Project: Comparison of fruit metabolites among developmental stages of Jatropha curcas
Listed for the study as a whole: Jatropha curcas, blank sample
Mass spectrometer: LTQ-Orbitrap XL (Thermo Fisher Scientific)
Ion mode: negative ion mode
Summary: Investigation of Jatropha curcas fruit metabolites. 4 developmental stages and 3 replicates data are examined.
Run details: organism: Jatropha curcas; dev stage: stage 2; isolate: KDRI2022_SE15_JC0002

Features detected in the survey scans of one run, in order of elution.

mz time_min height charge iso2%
502.292 40.34 4.1e5 1 -
593.271 40.37 3.9e5 1 -
327.217 40.40 4.3e5 1 -
279.232 40.49 3.8e5 1 -
953.561 40.49 3.4e5 1 14
445.234 40.49 2.3e5 - -
1306.603 40.49 1.5e5 1 24
656.340 40.49 1.2e5 - -
696.246 40.49 1.1e5 - -
825.386 40.51 2.8e5 1 -
993.592 40.54 2.4e5 1 -
1004.569 40.57 1.6e5 1 -
1044.599 40.60 1.9e5 1 -
876.393 40.60 1.6e5 1 -
1079.628 40.63 1.0e5 1 -
865.416 40.66 2.6e5 1 12
736.276 40.66 2.1e5 1 72
552.284 40.66 1.6e5 - -
1000.586 40.69 1.7e5 1 -
307.191 40.69 1.5e5 - -
929.500 40.75 1.1e5 1 -
461.217 40.78 1.8e5 1 -
718.372 40.78 1.7e5 1 -
589.232 40.78 1.5e5 1 76
277.216 40.78 1.2e5 - -
483.258 40.78 1.1e5 - -
862.414 40.81 3.2e5 1 -
405.240 40.81 2.9e5 1 31
997.584 40.81 2.9e5 1 -
549.282 40.81 2.0e5 1 31
733.274 40.81 2.0e5 1 64
264.967 40.81 1.5e5 - -
339.199 40.84 2.2e5 - -
1313.597 40.92 1.7e5 1 36
832.380 40.92 1.5e5 - -
309.206 40.95 4.1e5 1 -
449.230 40.95 1.5e5 - -
430.972 40.95 1.0e5 - -
967.550 40.98 3.5e5 1 16
494.968 40.98 1.4e5 - -
483.259 40.98 1.3e5 - -
255.232 41.04 4.1e5 - -
483.261 41.12 1.1e5 - -
660.331 41.15 4.0e5 1 -
531.191 41.15 2.8e5 1 86
347.199 41.15 1.9e5 - -
623.451 41.15 1.2e5 - -
415.269 41.18 3.8e5 1 -
1004.545 41.18 1.3e5 1 -
1061.546 41.20 1.3e5 1 -
699.379 41.29 5.8e5 1 9
1407.593 41.29 1.2e5 1 -
431.264 41.34 4.4e5 1 -
593.271 41.37 3.1e5 1 -
309.206 41.43 2.7e5 - -
527.284 41.43 2.2e5 - -
549.282 41.43 1.6e5 1 -
862.414 41.46 2.0e5 1 -
805.508 41.46 1.1e5 1 -
725.394 41.49 1.6e5 1 -
431.242 41.49 1.0e5 - -
304.112 41.52 3.5e5 - -
659.258 41.52 2.6e5 - -
337.201 41.55 9.9e5 1 -
640.304 41.55 3.6e5 1 -
511.164 41.55 3.2e5 1 59
327.172 41.55 2.6e5 - -
208.063 41.55 2.3e5 - -
562.313 41.58 1.0e6 1 4
528.164 41.58 3.3e5 - -
215.032 41.58 1.2e5 - -
416.088 41.58 1.1e5 - -
347.199 41.61 1.2e5 - -
679.544 41.61 1.1e5 1 -
865.417 41.61 1.1e5 1 -
585.414 41.66 2.0e5 1 -
810.526 41.69 1.4e5 1 -
264.967 41.72 1.0e5 - -
339.217 41.75 5.8e5 1 -
329.188 41.75 2.7e5 1 37
275.201 41.78 8.3e5 1 -
587.430 41.78 5.9e5 1 -
642.320 41.78 5.6e5 1 -
513.180 41.78 2.9e5 1 63
171.102 41.78 1.4e5 - -
758.343 41.81 1.3e5 1 -
152.996 41.90 1.4e5 - -
577.267 41.93 6.4e5 1 -
591.279 41.93 1.0e5 - -
593.271 41.99 1.9e5 - -
587.430 42.04 2.6e5 1 -
513.180 42.07 1.8e5 - -
329.188 42.07 1.5e5 - -
384.078 42.13 1.3e5 - -
603.425 42.13 1.1e5 - -
339.199 42.19 4.1e5 1 -
529.175 42.19 2.5e5 1 60
345.183 42.19 2.1e5 1 35
619.419 42.19 2.0e5 1 -
658.315 42.22 4.7e5 1 -
355.211 42.22 1.3e5 - -
519.271 42.31 1.4e5 - -
447.237 42.40 2.5e5 1 -
749.482 42.40 2.3e5 1 -
788.377 42.43 5.5e5 1 9
475.245 42.43 3.9e5 1 23
291.232 42.43 3.5e5 - -
277.216 42.43 2.8e5 1 -
659.237 42.43 2.7e5 1 70
319.227 42.43 2.2e5 1 -
439.268 42.43 1.6e5 - -
520.266 42.60 1.9e5 1 -
474.261 42.63 7.4e5 1 -
802.558 42.63 1.0e5 - -
323.222 42.69 2.3e5 - -
1319.647 42.69 2.3e5 - -
417.204 42.72 1.2e5 - -
788.377 43.02 6.8e5 1 13
475.245 43.02 4.8e5 1 28
291.232 43.02 4.5e5 1 -
277.216 43.02 3.5e5 1 -
659.237 43.02 2.9e5 1 81
502.264 43.02 1.3e5 - -
319.227 43.05 3.3e5 1 -
969.576 43.05 2.3e5 1 -
439.269 43.05 1.9e5 1 -
878.408 43.08 1.6e5 1 -
1049.287 43.16 2.5e5 - -
963.499 43.19 1.4e5 - -
405.263 43.22 1.7e5 - -
595.287 43.31 6.4e5 1 6
750.535 43.31 6.4e5 - -
699.205 43.31 1.1e5 - -
721.491 43.34 1.5e5 - -
561.326 43.37 3.0e5 1 -
405.203 43.37 1.1e5 - -
291.196 43.43 9.5e5 1 -
738.505 43.61 1.0e5 - -
865.295 43.63 1.9e5 - -
322.122 43.78 1.3e5 - -
1050.290 43.78 1.2e5 - -
277.216 43.84 1.2e5 1 -
720.488 43.87 5.4e5 - -
504.308 43.87 4.4e5 1 -
591.461 43.87 2.4e5 1 -
515.195 43.87 1.4e5 1 70
544.964 43.90 1.6e5 - -
331.204 43.90 1.4e5 - -
776.550 43.93 2.6e5 - -
644.335 43.93 1.9e5 1 -
529.300 43.96 1.9e5 1 -
341.232 43.96 1.6e5 1 -
561.326 44.08 1.2e5 1 -
660.330 44.22 1.8e5 1 -
293.211 44.25 7.8e5 1 -
751.538 44.31 1.7e5 - -
478.292 44.37 1.1e5 - -
1239.560 44.52 1.8e5 1 20
759.347 44.55 2.0e5 1 -
631.200 44.55 1.0e5 1 -
484.274 44.58 2.6e5 - -
629.203 44.58 1.7e5 - -
819.477 44.58 1.4e5 - -
845.492 44.64 1.1e5 - -
152.996 44.66 3.4e5 - -
784.359 44.66 1.8e5 - -
758.343 44.69 4.7e5 - -
785.362 44.75 1.0e5 - -
163.957 44.81 1.5e5 - -
455.240 44.81 1.2e5 - -
381.263 44.81 1.2e5 - -
339.199 44.87 5.5e5 1 -
485.310 44.87 1.6e5 1 -
868.435 44.99 1.6e5 - -
487.289 45.05 6.1e5 1 -
504.308 45.05 2.3e5 1 59
790.393 45.05 1.6e5 1 -
928.565 45.08 1.8e5 1 -
554.300 45.08 1.7e5 - -
740.289 45.08 1.3e5 1 -
477.261 45.08 1.0e5 - -
505.300 45.11 4.0e5 1 -
867.432 45.11 2.6e5 - -
293.211 45.14 1.6e5 - -
375.292 45.14 1.2e5 - -
1083.658 45.14 1.1e5 - -
738.292 45.17 1.8e5 1 -
579.282 45.23 1.0e6 1 5
566.335 45.23 1.3e5 - -
293.211 45.58 2.3e5 1 -
297.152 45.67 8.4e5 1 -
487.290 45.67 6.6e5 1 -
790.393 45.70 2.0e5 1 -
477.261 45.70 1.7e5 1 35
595.287 45.76 2.7e5 1 -
1051.283 45.76 1.7e5 - -
719.191 45.76 1.6e5 - -
1135.654 45.93 1.0e5 - -
698.213 45.96 5.3e5 - -
1448.786 45.96 3.3e5 1 -
679.544 46.02 1.7e5 - -
1179.430 46.05 6.4e5 1 -
990.679 46.05 3.0e5 1 -
531.316 46.08 1.9e5 1 -
293.211 46.14 2.3e5 - -
323.171 46.17 1.9e5 - -
277.165 46.17 1.0e5 - -
499.131 46.19 1.0e5 - -
431.201 46.22 1.7e5 - -
1046.616 46.22 1.1e5 - -
431.206 46.25 2.3e5 - -
841.461 46.25 1.7e5 1 -
431.195 46.28 1.4e5 - -
1073.797 46.31 2.5e5 - -
611.282 46.31 1.5e5 1 -
1261.544 46.33 6.9e5 1 -
653.185 46.33 6.4e5 1 -
1151.711 46.33 2.9e5 1 -
477.224 46.33 2.1e5 1 -
431.230 46.36 2.2e5 1 -
431.235 46.36 1.5e5 - -
1181.757 46.39 3.1e5 1 -
1045.613 46.39 1.7e5 - -
431.239 46.39 1.3e5 - -
652.191 46.42 3.2e5 - -
171.006 46.42 2.4e5 - -
1074.800 46.42 1.8e5 1 -
1207.773 46.42 1.2e5 1 -
655.181 46.45 1.1e5 - -
499.206 46.50 1.2e5 - -
595.286 46.53 1.4e5 - -
1263.550 46.56 1.6e5 - -
729.378 46.59 2.4e5 1 -
161.960 46.93 2.6e5 - -
594.961 46.96 1.4e5 - -
1135.654 46.96 1.1e5 - -
1320.650 47.14 1.7e5 - -
1050.290 47.26 1.2e5 - -
564.329 47.29 4.0e5 1 -
463.290 47.35 2.6e5 1 -
766.392 47.35 1.1e5 - -
1321.645 47.41 1.5e5 - -
699.216 47.41 1.1e5 - -
133.014 47.41 1.0e5 - -
528.164 47.58 1.1e5 - -
1362.063 47.58 1.0e5 1 50
775.547 47.61 5.4e5 - -
745.500 47.61 2.7e5 - -
505.255 47.61 1.9e5 - -
992.685 47.61 1.8e5 - -
739.526 47.61 1.3e5 - -
700.361 47.61 1.2e5 - -
387.230 47.64 5.0e5 1 29
419.219 47.64 1.2e5 - -
1448.787 47.67 3.0e5 1 49
435.250 47.70 5.4e5 - -
746.503 47.70 1.4e5 - -
436.254 47.85 1.3e5 - -
467.227 48.05 3.8e5 1 -
463.290 48.05 1.8e5 1 -
653.185 48.05 1.7e5 - -
1152.714 48.05 1.1e5 - -
1263.551 48.05 1.1e5 - -
277.216 48.08 3.8e5 1 -
899.453 48.08 1.0e5 1 -
863.445 48.11 7.9e5 - -
651.188 48.17 2.4e5 1 -
1181.758 48.17 1.8e5 - -
1261.545 48.20 3.8e5 1 -
1151.711 48.20 1.5e5 - -
864.449 48.23 3.2e5 1 -
1147.816 48.23 1.1e5 1 -
1182.761 48.26 1.2e5 - -
1073.798 48.28 2.6e5 1 33
433.226 48.28 1.9e5 - -
1319.646 48.49 1.9e5 - -
295.227 48.61 2.2e5 1 -
1141.493 48.87 1.8e5 1 -
953.746 48.93 3.1e5 - -
1027.764 48.96 1.3e5 1 -
1385.608 49.11 1.2e5 1 35
279.163 49.46 1.6e5 - -
309.173 49.49 8.1e5 1 -
951.751 49.49 1.1e5 1 -
865.295 49.82 2.6e5 - -
954.749 49.87 2.7e5 1 -
1027.764 49.87 2.1e5 - -
1141.493 49.87 1.8e5 1 23
867.290 49.90 1.1e5 - -
644.958 49.93 1.2e5 - -
953.746 49.96 3.9e5 - -
778.585 49.96 3.3e5 - -
1028.768 49.96 1.3e5 1 -
389.245 50.11 3.9e5 1 41
753.578 50.11 1.3e5 - -
779.588 50.14 1.6e5 - -
439.282 50.26 2.7e5 1 -
1392.110 50.32 1.8e5 - -
751.538 50.32 1.3e5 1 -
1362.063 50.32 1.2e5 1 -
164.950 50.35 5.5e5 - -
453.270 50.35 2.9e5 - -
449.311 50.35 2.4e5 1 -
678.396 50.35 2.3e5 1 -
641.571 50.35 1.3e5 1 26
555.283 50.38 4.0e5 1 -
993.680 50.38 2.1e5 - -
477.324 50.38 1.3e5 - -
752.414 50.38 1.2e5 - -
407.264 50.38 1.0e5 - -
222.956 50.41 6.4e5 1 -
304.112 50.41 3.9e5 1 -
756.373 50.41 1.8e5 - -
1393.113 50.41 1.6e5 1 -
549.256 50.41 1.5e5 1 68
322.122 50.44 1.7e5 - -
300.998 50.44 1.1e5 - -
754.566 50.74 3.4e5 - -
680.548 50.77 5.1e5 1 -
719.192 50.83 1.8e5 - -
353.199 51.07 6.1e5 1 -
443.241 51.22 1.5e5 - -
1028.768 51.31 1.7e5 - -
724.555 51.34 1.1e5 - -
953.746 51.37 4.6e5 1 -
1141.494 51.37 1.6e5 - -
1027.765 51.46 2.0e5 - -
397.259 51.61 2.1e5 1 -
325.183 51.67 2.5e5 - -
827.580 51.67 1.4e5 - -
1179.430 51.85 9.7e5 - -
704.566 51.85 6.8e5 - -
778.585 51.85 5.5e5 1 -
723.552 51.85 2.8e5 - -
1036.839 51.85 1.1e5 - -
825.585 51.88 2.7e5 - -
581.298 51.97 1.8e5 - -
1035.836 52.06 1.7e5 - -
1180.433 52.09 3.8e5 - -
397.225 52.15 2.8e5 1 -
705.569 52.21 2.9e5 - -
1358.168 52.61 1.5e5 - -
1360.172 52.61 1.3e5 1 -
865.547 52.61 1.1e5 - -
715.590 52.64 8.4e5 - -
835.614 52.64 2.9e5 - -
1138.717 52.64 2.4e5 1 43
1000.863 52.64 1.4e5 1 -
690.575 52.64 1.3e5 - -
937.554 52.67 5.6e5 1 21
439.282 52.67 3.0e5 - -
442.924 52.67 2.4e5 1 -
623.274 52.67 1.9e5 1 -
513.301 52.67 1.6e5 - -
895.580 52.67 1.4e5 1 -
765.554 52.67 1.1e5 1 -
1067.700 52.70 2.0e5 1 -
453.270 52.70 1.6e5 - -
441.279 52.70 1.1e5 - -
939.552 52.79 1.3e5 - -
826.587 53.03 1.5e5 - -
1066.703 53.12 4.6e5 - -
1302.964 53.18 2.5e5 - -
993.691 53.28 1.9e5 - -
1349.123 53.34 1.3e5 - -
293.178 54.00 7.0e5 1 -
1181.434 54.37 1.3e5 - -
779.560 54.49 2.1e5 - -
1198.683 54.55 1.2e5 - -
1124.665 54.58 1.2e5 - -
1233.837 55.10 1.1e5 1 54
1068.657 55.28 1.4e5 - -
864.540 55.43 5.7e5 - -
935.558 55.52 8.3e5 - -
863.555 55.52 1.2e5 - -
439.282 55.58 1.1e5 - -
829.543 55.61 1.1e5 - -
1009.577 55.76 1.4e5 - -
780.563 56.07 1.3e5 - -
939.563 56.13 1.1e5 - -
1303.966 56.16 2.2e5 - -
967.762 56.37 1.3e5 - -
1304.968 56.43 1.3e5 - -
326.187 56.46 1.2e5 - -
325.183 56.55 6.1e5 - -
1049.287 56.58 2.6e5 - -
1348.120 56.64 1.3e5 - -
1069.659 56.70 1.1e5 - -
112.985 56.91 5.7e5 - -
